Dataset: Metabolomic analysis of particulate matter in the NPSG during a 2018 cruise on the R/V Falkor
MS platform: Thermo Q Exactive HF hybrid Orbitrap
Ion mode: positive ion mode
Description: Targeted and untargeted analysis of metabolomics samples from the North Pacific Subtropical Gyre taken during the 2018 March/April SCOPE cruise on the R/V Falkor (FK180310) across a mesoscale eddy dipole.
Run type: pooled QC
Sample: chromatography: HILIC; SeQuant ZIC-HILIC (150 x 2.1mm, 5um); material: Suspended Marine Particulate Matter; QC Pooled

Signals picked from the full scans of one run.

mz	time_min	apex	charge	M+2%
211.133	13.70	2.2e5	-	-
141.091	13.70	2.1e5	-	-
228.196	13.70	1.1e5	-	-
257.139	13.70	8.8e4	-	-
199.133	13.70	6.0e4	-	-
112.051	13.70	5.2e4	-	-
112.084	13.70	5.1e4	-	-
297.170	13.70	4.8e4	-	-
199.181	13.70	4.4e4	-	-
244.191	13.70	4.3e4	-	-
262.985	13.70	4.2e4	-	-
205.998	13.70	3.8e4	-	-
137.096	13.72	2.7e5	-	-
149.023	13.72	2.3e5	-	-
179.107	13.72	2.0e5	-	-
255.123	13.72	1.0e5	-	-
240.957	13.72	9.2e4	-	-
350.965	13.72	8.9e4	-	-
327.994	13.72	8.6e4	-	-
442.884	13.72	7.1e4	-	-
286.967	13.72	6.9e4	-	-
169.134	13.72	6.5e4	-	-
183.138	13.72	5.8e4	-	-
302.160	13.72	5.8e4	-	-
310.311	13.72	5.0e4	-	-
222.149	13.72	3.9e4	-	-
242.977	13.73	3.1e5	-	-
112.076	13.73	2.4e5	-	-
167.107	13.73	1.6e5	-	-
181.086	13.73	1.2e5	-	-
201.963	13.73	1.0e5	-	-
187.097	13.73	8.6e4	-	-
237.149	13.73	8.2e4	-	-
344.916	13.73	6.0e4	-	-
266.223	13.73	5.5e4	-	-
130.050	13.73	4.8e4	-	-
209.154	13.73	4.7e4	-	-
152.047	13.73	4.6e4	-	-
140.082	13.73	4.4e4	-	-
169.050	13.75	1.0e5	-	-
137.060	13.75	5.0e4	-	-
178.123	13.75	4.3e4	-	-
153.091	13.78	2.6e5	-	-
304.978	13.78	1.0e5	-	-
243.978	13.78	6.8e4	-	-
316.176	13.78	5.0e4	-	-
269.035	13.80	2.5e5	-	-
286.001	13.80	1.3e5	-	-
250.129	13.80	7.7e4	-	-
131.070	13.80	7.0e4	-	-
473.959	13.80	5.4e4	-	-
408.223	13.80	5.3e4	-	-
277.199	13.80	4.4e4	-	-
167.143	13.80	3.9e4	-	-
155.107	13.81	1.9e5	-	-
123.117	13.81	1.6e5	-	-
299.981	13.81	1.2e5	-	-
146.081	13.81	7.6e4	-	-
332.207	13.81	7.3e4	-	-
334.223	13.81	6.3e4	-	-
320.171	13.81	6.2e4	-	-
90.526	13.81	5.7e4	-	-
242.139	13.81	4.5e4	-	-
285.030	13.81	4.0e4	-	-
227.092	13.81	3.8e4	-	-
141.139	13.81	3.7e4	-	-
258.955	13.83	1.5e5	-	-
99.081	13.83	1.1e5	-	-
244.975	13.83	9.0e4	-	-
170.089	13.83	8.0e4	-	-
172.097	13.83	4.6e4	-	-
226.108	13.83	3.9e4	-	-
232.119	13.83	3.7e4	-	-
349.969	13.84	8.7e4	-	-
149.096	13.84	8.4e4	-	-
302.196	13.84	6.7e4	-	-
128.071	13.84	5.5e4	-	-
364.197	13.84	5.3e4	-	-
179.143	13.84	4.8e4	-	-
241.155	13.84	4.8e4	-	-
165.128	13.84	4.6e4	-	-
142.123	13.84	4.6e4	-	-
360.238	13.84	3.9e4	-	-
228.160	13.84	3.8e4	-	-
280.264	13.86	1.1e5	-	-
95.049	13.86	7.8e4	-	-
196.097	13.86	3.9e4	-	-
436.254	13.89	4.1e4	-	-
184.105	13.90	3.8e4	-	-
95.050	13.92	7.9e4	-	-
210.113	13.92	4.7e4	-	-
246.134	13.92	4.4e4	-	-
304.212	13.92	3.9e4	-	-
143.107	13.93	4.1e4	-	-
62.983	13.95	1.5e5	-	-
187.144	13.95	4.1e4	-	-
87.056	13.95	4.0e4	-	-
91.030	13.98	5.5e4	-	-
153.074	13.98	5.4e4	-	-
283.971	13.98	4.4e4	-	-
83.050	13.98	3.9e4	-	-
178.123	13.98	3.7e4	-	-
105.954	13.99	4.0e4	-	-
102.128	14.04	6.1e4	-	-
151.148	14.04	5.9e4	-	-
154.123	14.04	4.5e4	-	-
75.100	14.04	4.1e4	-	-
83.086	14.05	3.7e4	-	-
110.009	14.05	3.7e4	-	-
185.154	14.07	5.1e4	-	-
390.213	14.07	3.7e4	-	-
198.149	14.08	4.6e4	-	-
196.133	14.10	4.3e4	-	-
163.033	14.14	3.0e5	-	-
64.017	14.14	2.7e5	-	-
137.984	14.14	2.7e5	-	-
96.958	14.14	2.5e5	-	-
282.970	14.14	1.5e5	-	-
272.970	14.14	1.2e5	-	-
241.943	14.14	9.6e4	-	-
303.902	14.14	9.4e4	-	-
80.980	14.14	9.1e4	-	-
281.936	14.14	5.6e4	-	-
217.007	14.14	4.4e4	-	-
101.071	14.14	4.1e4	-	-
89.108	14.14	3.7e4	-	-
261.134	14.16	4.0e4	-	-
214.144	14.16	3.8e4	-	-
189.160	14.18	9.4e4	-	-
143.004	14.18	7.6e4	-	-
143.067	14.18	4.5e4	-	-
266.160	14.18	4.4e4	-	-
225.149	14.18	4.2e4	-	-
284.967	14.18	4.1e4	-	-
228.131	14.18	4.0e4	-	-
87.056	14.19	4.1e4	-	-
195.025	14.21	1.2e5	-	-
227.212	14.21	3.7e4	-	-
165.064	14.22	8.6e4	-	-
310.311	14.24	4.1e4	-	-
75.100	14.28	4.7e4	-	-
183.033	14.28	4.4e4	-	-
96.045	14.30	4.2e4	-	-
136.076	14.31	4.8e4	-	-
315.181	14.31	4.1e4	-	-
184.030	14.33	1.5e5	-	-
149.133	14.33	4.1e4	-	-
184.105	14.33	3.9e4	-	-
191.107	14.33	3.8e4	-	-
348.238	14.33	3.8e4	-	-
108.081	14.33	3.7e4	-	-
231.123	14.34	3.8e4	-	-
171.960	14.34	3.8e4	-	-
308.207	14.36	4.7e4	-	-
241.004	14.36	4.5e4	-	-
153.128	14.36	4.5e4	-	-
325.202	14.36	4.1e4	-	-
287.149	14.36	3.7e4	-	-
340.960	14.39	3.8e4	-	-
272.186	14.41	4.2e4	-	-
346.223	14.42	7.8e4	-	-
133.097	14.42	5.3e4	-	-
374.218	14.42	4.7e4	-	-
450.270	14.42	4.5e4	-	-
332.171	14.42	4.1e4	-	-
242.139	14.42	3.8e4	-	-
192.102	14.44	4.4e4	-	-
239.164	14.45	4.6e4	-	-
207.102	14.45	4.1e4	-	-
221.117	14.45	3.9e4	-	-
278.212	14.45	3.7e4	-	-
152.082	14.47	3.8e4	-	-
304.212	14.47	3.7e4	-	-
138.028	14.50	8.3e4	-	-
406.244	14.50	4.9e4	-	-
167.143	14.50	4.9e4	-	-
394.244	14.50	4.7e4	-	-
338.217	14.50	4.3e4	-	-
350.218	14.51	9.2e4	-	-
316.212	14.51	5.7e4	-	-
281.936	14.51	3.8e4	-	-
292.139	14.51	3.7e4	-	-
313.165	14.53	4.6e4	-	-
113.096	14.53	4.3e4	-	-
165.051	14.56	1.2e5	-	-
63.064	14.56	1.0e5	-	-
210.113	14.56	4.2e4	-	-
295.191	14.56	3.7e4	-	-
364.233	14.58	9.5e4	-	-
360.202	14.58	4.5e4	-	-
232.119	14.58	3.9e4	-	-
90.056	14.58	3.8e4	-	-
341.104	14.59	6.0e4	-	-
364.197	14.59	4.9e4	-	-
127.112	14.59	4.6e4	-	-
225.149	14.59	4.0e4	-	-
253.180	14.59	3.9e4	-	-
96.045	14.59	3.9e4	-	-
390.212	14.59	3.8e4	-	-
310.311	14.59	3.7e4	-	-
95.050	14.61	8.4e4	-	-
350.181	14.61	5.0e4	-	-
130.159	14.64	5.7e4	-	-
232.191	14.64	4.8e4	-	-
280.176	14.64	4.6e4	-	-
390.249	14.64	4.6e4	-	-
99.532	14.64	4.2e4	-	-
366.213	14.64	3.9e4	-	-
420.259	14.65	5.1e4	-	-
187.144	14.67	3.7e4	-	-
228.131	14.68	3.8e4	-	-
142.048	14.70	4.1e4	-	-
115.557	14.70	3.9e4	-	-
285.005	14.70	3.8e4	-	-
328.978	14.70	3.7e4	-	-
290.196	14.71	6.9e4	-	-
130.933	14.71	3.9e4	-	-
259.118	14.71	3.8e4	-	-
346.186	14.71	3.8e4	-	-
119.036	14.71	3.7e4	-	-
299.149	14.74	4.8e4	-	-
120.033	14.74	4.2e4	-	-
242.139	14.82	3.9e4	-	-
83.086	14.82	3.8e4	-	-
165.064	14.83	9.2e4	-	-
287.149	14.83	4.5e4	-	-
199.181	14.83	3.7e4	-	-
233.981	14.85	3.7e4	-	-
245.139	14.87	4.9e4	-	-
311.185	14.87	4.3e4	-	-
267.977	14.87	4.1e4	-	-
348.238	14.87	4.1e4	-	-
264.181	14.88	4.5e4	-	-
126.035	14.88	4.4e4	-	-
360.238	14.94	4.5e4	-	-
198.040	14.96	3.7e4	-	-
122.072	14.97	1.0e5	-	-
126.066	14.97	9.6e4	-	-
140.082	14.97	7.4e4	-	-
109.076	14.97	6.4e4	-	-
103.087	14.97	5.8e4	-	-
165.114	14.97	5.2e4	-	-
152.082	14.97	4.8e4	-	-
139.087	14.97	4.1e4	-	-
96.045	14.97	4.0e4	-	-
173.117	14.97	3.9e4	-	-
128.082	14.99	4.7e4	-	-
378.249	14.99	3.8e4	-	-
166.098	15.02	4.9e4	-	-
352.197	15.02	4.6e4	-	-
243.207	15.02	4.1e4	-	-
315.180	15.02	3.9e4	-	-
179.054	15.02	3.9e4	-	-
260.988	15.02	3.9e4	-	-
158.165	15.03	6.5e4	-	-
408.259	15.03	4.5e4	-	-
178.123	15.03	4.3e4	-	-
105.954	15.03	4.3e4	-	-
304.212	15.05	4.0e4	-	-
167.143	15.06	4.0e4	-	-
258.955	15.08	4.4e4	-	-
229.107	15.09	4.0e4	-	-
95.049	15.15	8.1e4	-	-
167.071	15.15	4.9e4	-	-
228.232	15.15	3.9e4	-	-
210.113	15.15	3.9e4	-	-
122.689	15.15	3.8e4	-	-
338.218	15.17	4.4e4	-	-
142.048	15.17	4.0e4	-	-
220.118	15.19	4.1e4	-	-
294.191	15.20	6.8e4	-	-
96.045	15.20	4.5e4	-	-
136.076	15.20	4.0e4	-	-
143.107	15.22	5.2e4	-	-
241.155	15.22	4.9e4	-	-
174.113	15.25	5.9e4	-	-
149.060	15.25	5.0e4	-	-
251.164	15.25	3.9e4	-	-
216.006	15.26	4.0e4	-	-
352.981	15.26	4.0e4	-	-
168.044	15.29	1.7e5	-	-
279.159	15.29	4.4e4	-	-
277.199	15.29	3.8e4	-	-
207.073	15.31	5.4e4	-	-
292.139	15.31	4.2e4	-	-
187.144	15.31	4.0e4	-	-
418.244	15.31	3.8e4	-	-
177.055	15.34	4.1e4	-	-
127.087	15.35	8.0e4	-	-
224.037	15.35	6.0e4	-	-
394.244	15.35	4.7e4	-	-
249.185	15.35	4.5e4	-	-
223.945	15.35	4.2e4	-	-
179.054	15.35	3.9e4	-	-
261.133	15.35	3.7e4	-	-
328.978	15.35	3.7e4	-	-
227.212	15.38	3.8e4	-	-
196.097	15.38	3.7e4	-	-
140.067	15.41	3.9e4	-	-
75.056	15.43	1.2e5	-	-
97.040	15.43	4.3e4	-	-
165.114	15.44	4.0e4	-	-
436.254	15.47	4.2e4	-	-
418.244	15.47	3.9e4	-	-
414.981	15.47	3.8e4	-	-
299.149	15.49	3.9e4	-	-
290.269	15.50	3.7e4	-	-
336.326	15.52	3.7e4	-	-
239.164	15.54	4.9e4	-	-
225.149	15.54	4.4e4	-	-
137.060	15.54	4.4e4	-	-
123.965	15.54	4.3e4	-	-
199.133	15.54	4.2e4	-	-
154.948	15.54	3.9e4	-	-
224.128	15.54	3.8e4	-	-
124.038	15.55	2.0e5	-	-
314.997	15.55	1.3e5	-	-
143.070	15.55	4.6e4	-	-
173.117	15.55	4.5e4	-	-
191.107	15.55	4.4e4	-	-
273.133	15.55	4.4e4	-	-
310.311	15.55	4.3e4	-	-
220.118	15.55	4.1e4	-	-
315.180	15.55	4.1e4	-	-
311.186	15.55	4.0e4	-	-
209.154	15.57	4.5e4	-	-
313.165	15.57	3.7e4	-	-
324.202	15.58	9.3e4	-	-
352.233	15.58	6.4e4	-	-
241.004	15.58	5.2e4	-	-
242.139	15.58	4.4e4	-	-
198.149	15.58	4.0e4	-	-
229.107	15.58	4.0e4	-	-
350.181	15.58	3.8e4	-	-
167.071	15.60	5.9e4	-	-
308.207	15.60	3.8e4	-	-
95.050	15.61	8.0e4	-	-
279.159	15.61	5.1e4	-	-
241.943	15.61	4.3e4	-	-
297.050	15.63	8.0e4	-	-
99.041	15.63	5.2e4	-	-
313.144	15.63	4.5e4	-	-
167.143	15.63	3.8e4	-	-
360.238	15.63	3.7e4	-	-
226.021	15.64	1.6e5	-	-
152.082	15.64	4.1e4	-	-
297.170	15.64	3.7e4	-	-
131.118	15.66	9.5e4	-	-
147.117	15.66	4.8e4	-	-
207.102	15.66	4.3e4	-	-
269.175	15.66	4.2e4	-	-
299.149	15.66	3.9e4	-	-
348.238	15.67	4.3e4	-	-
325.202	15.67	3.9e4	-	-
95.050	15.69	8.0e4	-	-
140.067	15.69	4.5e4	-	-
277.111	15.70	4.5e4	-	-
179.074	15.75	5.3e4	-	-
91.543	15.76	4.8e4	-	-
280.176	15.76	4.3e4	-	-
160.097	15.78	4.1e4	-	-
382.244	15.81	4.9e4	-	-
108.081	15.81	3.8e4	-	-
83.050	15.84	4.8e4	-	-
152.082	15.86	3.8e4	-	-
185.026	15.89	5.9e4	-	-
128.954	15.92	6.0e4	-	-
418.244	15.92	3.7e4	-	-
274.274	15.96	5.5e4	-	-
178.123	15.96	3.7e4	-	-
147.113	15.98	6.2e4	-	-
251.128	15.98	4.2e4	-	-
261.134	15.98	4.0e4	-	-
352.197	15.98	3.9e4	-	-
360.238	15.98	3.8e4	-	-
227.018	16.02	1.6e5	-	-
201.039	16.02	1.6e5	-	-
167.068	16.02	1.1e5	-	-
165.064	16.02	8.7e4	-	-
210.113	16.02	3.9e4	-	-
134.999	16.04	3.8e4	-	-
126.035	16.05	4.0e4	-	-
91.030	16.10	4.0e4	-	-
246.134	16.10	3.7e4	-	-
116.989	16.11	4.2e4	-	-
142.048	16.14	3.9e4	-	-
84.081	16.14	3.7e4	-	-
126.035	16.16	4.3e4	-	-
178.123	16.19	4.4e4	-	-
179.054	16.19	3.8e4	-	-
299.149	16.19	3.7e4	-	-
185.154	16.21	4.1e4	-	-
199.181	16.24	4.4e4	-	-
408.259	16.24	4.1e4	-	-
232.119	16.24	3.9e4	-	-
125.020	16.25	9.6e4	-	-
95.061	16.27	6.4e4	-	-
154.123	16.28	3.8e4	-	-
165.128	16.30	3.7e4	-	-
200.042	16.31	1.4e5	-	-
